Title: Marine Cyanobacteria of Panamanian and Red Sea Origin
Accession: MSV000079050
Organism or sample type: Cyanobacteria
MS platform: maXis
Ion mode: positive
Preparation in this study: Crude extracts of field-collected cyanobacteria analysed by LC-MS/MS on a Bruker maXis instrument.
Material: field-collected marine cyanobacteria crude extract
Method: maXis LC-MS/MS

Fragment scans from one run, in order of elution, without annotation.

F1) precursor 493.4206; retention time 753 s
| m/z | rel. int. |
|---|---|
| 121.1059 | 4 |
| 168.0809 | 10 |
| 237.1156 | 5 |
| 238.1564 | 4 |
| 250.1587 | 4 |
| 259.3058 | 4 |
| 308.2009 | 31 |
| 309.1987 | 7 |
| 322.2555 | 7 |
| 323.2606 | 5 |
| 336.2775 | 6 |
| 381.2791 | 4 |
| 382.3011 | 4 |
| 392.2986 | 4 |
| 420.3269 | 10 |
| 421.3276 | 8 |
| 491.3872 | 5 |
| 493.4163 | 100 |

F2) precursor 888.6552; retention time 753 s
| m/z | rel. int. |
|---|---|
| 186.1245 | 4 |
| 217.1228 | 5 |
| 270.7209 | 4 |
| 392.1655 | 5 |
| 499.4622 | 4 |
| 520.3610 | 4 |
| 551.2717 | 5 |
| 609.2656 | 4 |
| 663.4139 | 5 |
| 664.4084 | 4 |
| 722.4008 | 4 |
| 775.5267 | 9 |
| 827.5532 | 5 |
| 884.7042 | 8 |
| 885.4847 | 6 |
| 885.5817 | 8 |
| 885.6447 | 5 |
| 888.6496 | 100 |

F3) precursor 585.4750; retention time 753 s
| m/z | rel. int. |
|---|---|
| 108.0798 | 6 |
| 119.0862 | 10 |
| 185.0679 | 6 |
| 205.1088 | 6 |
| 316.2386 | 6 |
| 493.4037 | 6 |
| 494.4082 | 9 |
| 564.5721 | 8 |
| 582.5131 | 9 |
| 582.5814 | 28 |
| 583.3088 | 7 |
| 583.3458 | 7 |
| 583.4132 | 15 |
| 583.4484 | 16 |
| 583.5018 | 11 |
| 583.6032 | 23 |
| 583.6864 | 7 |
| 585.4695 | 100 |

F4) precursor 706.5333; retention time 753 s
| m/z | rel. int. |
|---|---|
| 155.0662 | 9 |
| 306.1339 | 14 |
| 324.1406 | 8 |
| 325.1468 | 8 |
| 370.1476 | 7 |
| 392.2757 | 12 |
| 432.3458 | 7 |
| 482.2697 | 9 |
| 590.3953 | 7 |
| 594.4026 | 20 |
| 702.5166 | 14 |
| 702.5979 | 8 |
| 703.5102 | 21 |
| 703.6105 | 14 |
| 703.8788 | 9 |
| 704.5099 | 15 |
| 704.6223 | 7 |
| 706.5241 | 100 |

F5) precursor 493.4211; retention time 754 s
| m/z | rel. int. |
|---|---|
| 100.0751 | 11 |
| 168.0804 | 9 |
| 217.1567 | 5 |
| 224.1458 | 4 |
| 250.1581 | 8 |
| 251.1653 | 6 |
| 270.3153 | 4 |
| 308.2000 | 42 |
| 309.2047 | 7 |
| 321.2445 | 6 |
| 322.2523 | 12 |
| 336.2730 | 7 |
| 382.2946 | 5 |
| 392.3338 | 7 |
| 393.3337 | 4 |
| 420.3263 | 23 |
| 421.3264 | 6 |
| 493.4152 | 100 |

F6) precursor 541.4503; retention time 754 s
| m/z | rel. int. |
|---|---|
| 268.3337 | 10 |
| 270.3129 | 8 |
| 272.1621 | 8 |
| 294.3188 | 11 |
| 398.7354 | 8 |
| 421.3310 | 8 |
| 436.4943 | 13 |
| 470.4686 | 14 |
| 493.4235 | 8 |
| 521.4790 | 13 |
| 538.3211 | 13 |
| 538.4305 | 10 |
| 538.5343 | 32 |
| 538.5911 | 32 |
| 539.4220 | 13 |
| 539.5338 | 32 |
| 539.5964 | 24 |
| 541.4440 | 100 |

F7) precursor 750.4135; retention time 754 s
| m/z | rel. int. |
|---|---|
| 146.1165 | 3 |
| 236.2520 | 3 |
| 693.3540 | 8 |
| 694.3459 | 5 |
| 695.3503 | 4 |
| 709.3785 | 100 |
| 710.3847 | 39 |
| 710.5215 | 3 |
| 711.3774 | 55 |
| 712.3821 | 24 |
| 713.3845 | 5 |
| 746.6039 | 4 |
| 747.5269 | 8 |
| 747.5892 | 6 |
| 748.5283 | 5 |
| 748.5934 | 9 |
| 748.6502 | 4 |
| 748.7639 | 3 |

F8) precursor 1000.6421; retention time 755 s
| m/z | rel. int. |
|---|---|
| 185.0757 | 8 |
| 295.1280 | 7 |
| 299.0628 | 8 |
| 371.2000 | 8 |
| 398.2003 | 7 |
| 400.2040 | 9 |
| 425.3252 | 7 |
| 444.1972 | 9 |
| 493.4186 | 8 |
| 636.7427 | 7 |
| 788.4814 | 7 |
| 825.4916 | 7 |
| 940.6116 | 12 |
| 997.6700 | 12 |
| 998.5977 | 7 |
| 998.6425 | 13 |
| 998.6891 | 9 |
| 1000.6274 | 100 |

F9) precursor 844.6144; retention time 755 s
| m/z | rel. int. |
|---|---|
| 163.1102 | 10 |
| 164.1172 | 12 |
| 335.2174 | 9 |
| 563.2318 | 19 |
| 564.2224 | 11 |
| 619.2914 | 13 |
| 676.3486 | 8 |
| 733.4166 | 9 |
| 735.4399 | 8 |
| 799.5832 | 8 |
| 840.9712 | 15 |
| 841.5457 | 10 |
| 841.6628 | 13 |
| 842.6017 | 23 |
| 842.6874 | 10 |
| 842.7299 | 9 |
| 842.8867 | 9 |
| 844.6089 | 100 |

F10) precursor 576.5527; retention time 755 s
| m/z | rel. int. |
|---|---|
| 131.0851 | 6 |
| 135.1138 | 12 |
| 203.1840 | 8 |
| 266.2868 | 7 |
| 282.2925 | 9 |
| 298.1235 | 8 |
| 338.3055 | 6 |
| 531.4630 | 6 |
| 557.4282 | 11 |
| 558.4978 | 11 |
| 559.4852 | 6 |
| 560.4526 | 13 |
| 573.4484 | 16 |
| 573.5200 | 15 |
| 573.9951 | 6 |
| 574.3347 | 10 |
| 574.4279 | 23 |
| 574.5340 | 100 |

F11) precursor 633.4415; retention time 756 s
| m/z | rel. int. |
|---|---|
| 95.0833 | 9 |
| 146.1172 | 19 |
| 262.2513 | 10 |
| 335.1172 | 9 |
| 366.3339 | 10 |
| 371.2032 | 13 |
| 409.1818 | 36 |
| 411.1994 | 12 |
| 447.2451 | 9 |
| 465.2517 | 14 |
| 521.3101 | 100 |
| 522.3129 | 44 |
| 523.3228 | 31 |
| 618.6191 | 11 |
| 630.5096 | 15 |
| 630.5972 | 39 |
| 631.4396 | 24 |
| 631.5995 | 33 |

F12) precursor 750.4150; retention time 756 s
| m/z | rel. int. |
|---|---|
| 693.3434 | 3 |
| 709.3793 | 100 |
| 710.3828 | 60 |
| 711.3787 | 53 |
| 712.3808 | 21 |
| 713.3852 | 8 |
| 747.6750 | 4 |
| 748.5241 | 4 |
| 748.5826 | 3 |

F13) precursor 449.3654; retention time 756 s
| m/z | rel. int. |
|---|---|
| 149.0224 | 13 |
| 165.1150 | 9 |
| 283.0813 | 6 |
| 446.8431 | 9 |
| 447.3499 | 6 |
| 449.3613 | 100 |

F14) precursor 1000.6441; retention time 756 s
| m/z | rel. int. |
|---|---|
| 122.0945 | 6 |
| 335.2058 | 6 |
| 371.2166 | 6 |
| 380.1884 | 7 |
| 404.2047 | 10 |
| 416.2055 | 11 |
| 426.1927 | 14 |
| 444.2011 | 21 |
| 445.2037 | 13 |
| 519.2761 | 7 |
| 574.3373 | 8 |
| 659.3782 | 6 |
| 829.4735 | 7 |
| 940.6046 | 9 |
| 941.6215 | 9 |
| 997.6831 | 12 |
| 998.7784 | 7 |
| 1000.6340 | 100 |

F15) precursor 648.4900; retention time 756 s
| m/z | rel. int. |
|---|---|
| 188.1059 | 14 |
| 190.1218 | 35 |
| 191.1274 | 15 |
| 217.1264 | 14 |
| 242.1114 | 11 |
| 262.2501 | 30 |
| 276.1581 | 17 |
| 286.1417 | 33 |
| 378.2262 | 15 |
| 379.2296 | 20 |
| 630.6139 | 19 |
| 631.6212 | 16 |
| 644.6144 | 16 |
| 645.6132 | 26 |
| 646.4382 | 13 |
| 646.4825 | 13 |
| 646.5833 | 27 |
| 648.4843 | 100 |

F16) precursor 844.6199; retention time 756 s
| m/z | rel. int. |
|---|---|
| 93.0714 | 5 |
| 156.0993 | 5 |
| 201.1065 | 5 |
| 299.0564 | 10 |
| 323.1181 | 6 |
| 335.2297 | 6 |
| 349.1259 | 6 |
| 541.8235 | 5 |
| 563.2266 | 8 |
| 564.2183 | 6 |
| 730.2975 | 6 |
| 736.4241 | 6 |
| 841.5515 | 12 |
| 841.6763 | 5 |
| 841.9556 | 5 |
| 842.5726 | 23 |
| 842.6713 | 5 |
| 844.6088 | 100 |

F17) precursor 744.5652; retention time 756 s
| m/z | rel. int. |
|---|---|
| 144.1026 | 9 |
| 146.1143 | 12 |
| 194.9965 | 8 |
| 262.2554 | 8 |
| 356.0728 | 8 |
| 417.2330 | 9 |
| 562.5122 | 10 |
| 632.4157 | 10 |
| 709.3812 | 100 |
| 710.3972 | 8 |
| 740.6481 | 9 |
| 741.4543 | 8 |
| 741.5581 | 8 |
| 741.6363 | 8 |
| 742.5243 | 15 |
| 742.6620 | 9 |
| 742.9256 | 10 |
| 744.5546 | 81 |

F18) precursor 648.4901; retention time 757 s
| m/z | rel. int. |
|---|---|
| 188.1054 | 38 |
| 190.1236 | 60 |
| 199.1146 | 27 |
| 217.1240 | 39 |
| 235.1011 | 36 |
| 245.1148 | 32 |
| 286.1430 | 100 |
| 287.1431 | 29 |
| 304.1530 | 44 |
| 322.1628 | 40 |
| 347.1786 | 42 |
| 360.2169 | 30 |
| 378.2281 | 61 |
| 406.2233 | 27 |
| 645.5286 | 33 |
| 645.6170 | 66 |
| 646.5771 | 49 |
| 646.6114 | 43 |

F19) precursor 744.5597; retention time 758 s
| m/z | rel. int. |
|---|---|
| 191.1062 | 5 |
| 262.2552 | 17 |
| 280.2567 | 5 |
| 311.2958 | 6 |
| 355.0655 | 6 |
| 424.3302 | 5 |
| 688.5093 | 9 |
| 709.3791 | 100 |
| 740.3801 | 5 |
| 740.6025 | 12 |
| 740.6795 | 6 |
| 740.8002 | 5 |
| 741.5436 | 5 |
| 741.6039 | 6 |
| 741.6445 | 8 |
| 742.5615 | 13 |
| 742.6356 | 6 |
| 744.5637 | 27 |

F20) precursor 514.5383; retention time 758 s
| m/z | rel. int. |
|---|---|
| 111.1161 | 4 |
| 399.2305 | 3 |
| 442.4393 | 12 |
| 444.4472 | 6 |
| 465.2405 | 5 |
| 471.7994 | 5 |
| 489.8122 | 3 |
| 497.4703 | 4 |
| 511.3027 | 4 |
| 511.3588 | 6 |
| 511.4160 | 6 |
| 512.3779 | 6 |
| 512.4288 | 6 |
| 512.4599 | 5 |
| 512.5170 | 100 |
| 512.6535 | 5 |
| 514.5312 | 67 |

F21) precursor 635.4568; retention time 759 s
| m/z | rel. int. |
|---|---|
| 177.0743 | 1 |
| 353.2306 | 3 |
| 354.2296 | 2 |
| 366.3352 | 3 |
| 409.1792 | 3 |
| 411.2015 | 5 |
| 449.2450 | 2 |
| 521.3063 | 7 |
| 522.3090 | 4 |
| 523.3185 | 8 |
| 524.3298 | 6 |
| 579.3797 | 1 |
| 625.8096 | 2 |
| 632.5374 | 3 |
| 632.5936 | 2 |
| 633.4367 | 37 |
| 633.6056 | 4 |
| 635.4487 | 100 |

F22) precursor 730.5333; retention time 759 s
| m/z | rel. int. |
|---|---|
| 205.0861 | 24 |
| 207.0999 | 45 |
| 217.0855 | 19 |
| 233.0809 | 19 |
| 235.0979 | 35 |
| 251.0916 | 35 |
| 261.0729 | 21 |
| 279.0858 | 100 |
| 297.0981 | 34 |
| 353.1574 | 30 |
| 539.3586 | 18 |
| 561.3412 | 52 |
| 617.3986 | 17 |
| 618.4009 | 27 |
| 621.3610 | 43 |
| 673.4632 | 83 |
| 674.4692 | 36 |
| 728.5070 | 19 |

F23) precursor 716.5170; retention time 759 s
| m/z | rel. int. |
|---|---|
| 211.0929 | 11 |
| 222.1565 | 8 |
| 245.0817 | 8 |
| 250.2521 | 9 |
| 279.0905 | 9 |
| 335.2215 | 43 |
| 354.1685 | 9 |
| 391.2764 | 17 |
| 463.3021 | 9 |
| 556.5315 | 8 |
| 712.4901 | 11 |
| 712.5363 | 13 |
| 713.5345 | 18 |
| 713.5925 | 12 |
| 713.6497 | 22 |
| 714.5245 | 9 |
| 714.6160 | 16 |
| 716.5079 | 100 |

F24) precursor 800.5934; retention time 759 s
| m/z | rel. int. |
|---|---|
| 109.0639 | 4 |
| 225.0800 | 4 |
| 245.0772 | 4 |
| 255.1778 | 4 |
| 282.1040 | 5 |
| 284.0313 | 5 |
| 323.1150 | 6 |
| 337.2075 | 5 |
| 355.0835 | 4 |
| 412.0814 | 4 |
| 796.9555 | 6 |
| 797.4330 | 4 |
| 797.6223 | 5 |
| 797.8968 | 6 |
| 797.9489 | 12 |
| 798.5700 | 6 |
| 798.9229 | 6 |
| 800.5833 | 100 |

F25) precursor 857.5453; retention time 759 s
| m/z | rel. int. |
|---|---|
| 115.0721 | 6 |
| 122.1043 | 7 |
| 128.1070 | 7 |
| 146.1172 | 50 |
| 147.1225 | 10 |
| 300.0660 | 7 |
| 347.1549 | 6 |
| 417.2652 | 8 |
| 689.4266 | 6 |
| 801.5333 | 10 |
| 802.5532 | 7 |
| 853.5654 | 6 |
| 854.5674 | 17 |
| 854.7180 | 13 |
| 855.4907 | 13 |
| 855.6019 | 18 |
| 855.9951 | 10 |
| 857.5336 | 100 |

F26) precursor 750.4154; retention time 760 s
| m/z | rel. int. |
|---|---|
| 693.3488 | 3 |
| 709.3808 | 100 |
| 710.3829 | 44 |
| 711.3795 | 48 |
| 712.3828 | 17 |
| 713.3839 | 3 |
| 748.5343 | 9 |

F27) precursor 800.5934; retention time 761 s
| m/z | rel. int. |
|---|---|
| 132.0972 | 8 |
| 154.8778 | 8 |
| 303.0941 | 8 |
| 357.0593 | 10 |
| 373.8937 | 8 |
| 422.6820 | 8 |
| 487.8275 | 9 |
| 495.2959 | 13 |
| 502.3639 | 8 |
| 518.3037 | 9 |
| 545.3171 | 10 |
| 797.4413 | 9 |
| 797.4873 | 10 |
| 797.5760 | 12 |
| 798.4488 | 10 |
| 798.5892 | 11 |
| 798.6477 | 16 |
| 800.5838 | 100 |

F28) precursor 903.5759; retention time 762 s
| m/z | rel. int. |
|---|---|
| 364.1721 | 12 |
| 390.1910 | 11 |
| 503.2380 | 11 |
| 537.2470 | 16 |
| 538.2556 | 30 |
| 565.2448 | 27 |
| 566.2434 | 12 |
| 581.2805 | 11 |
| 607.2558 | 16 |
| 625.2654 | 31 |
| 627.2335 | 11 |
| 885.5516 | 13 |
| 899.6055 | 10 |
| 900.5869 | 15 |
| 900.6426 | 12 |
| 901.5992 | 13 |
| 901.6733 | 12 |
| 903.5686 | 100 |

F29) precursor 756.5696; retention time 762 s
| m/z | rel. int. |
|---|---|
| 184.0760 | 3 |
| 695.3480 | 7 |
| 696.3502 | 5 |
| 711.3775 | 93 |
| 712.3808 | 100 |
| 713.3821 | 42 |
| 714.3826 | 11 |
| 715.4000 | 3 |
| 753.6182 | 4 |
| 753.6757 | 5 |
| 754.6530 | 3 |

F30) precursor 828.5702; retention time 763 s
| m/z | rel. int. |
|---|---|
| 118.1240 | 85 |
| 208.1386 | 46 |
| 211.1275 | 39 |
| 249.1147 | 48 |
| 284.1754 | 46 |
| 288.1581 | 45 |
| 334.1637 | 100 |
| 335.1679 | 40 |
| 374.1578 | 88 |
| 392.1774 | 54 |
| 656.4163 | 69 |
| 657.4008 | 52 |
| 718.4495 | 41 |
| 768.5400 | 85 |
| 769.5380 | 70 |
| 770.5594 | 76 |
| 771.5637 | 46 |
| 826.6953 | 40 |
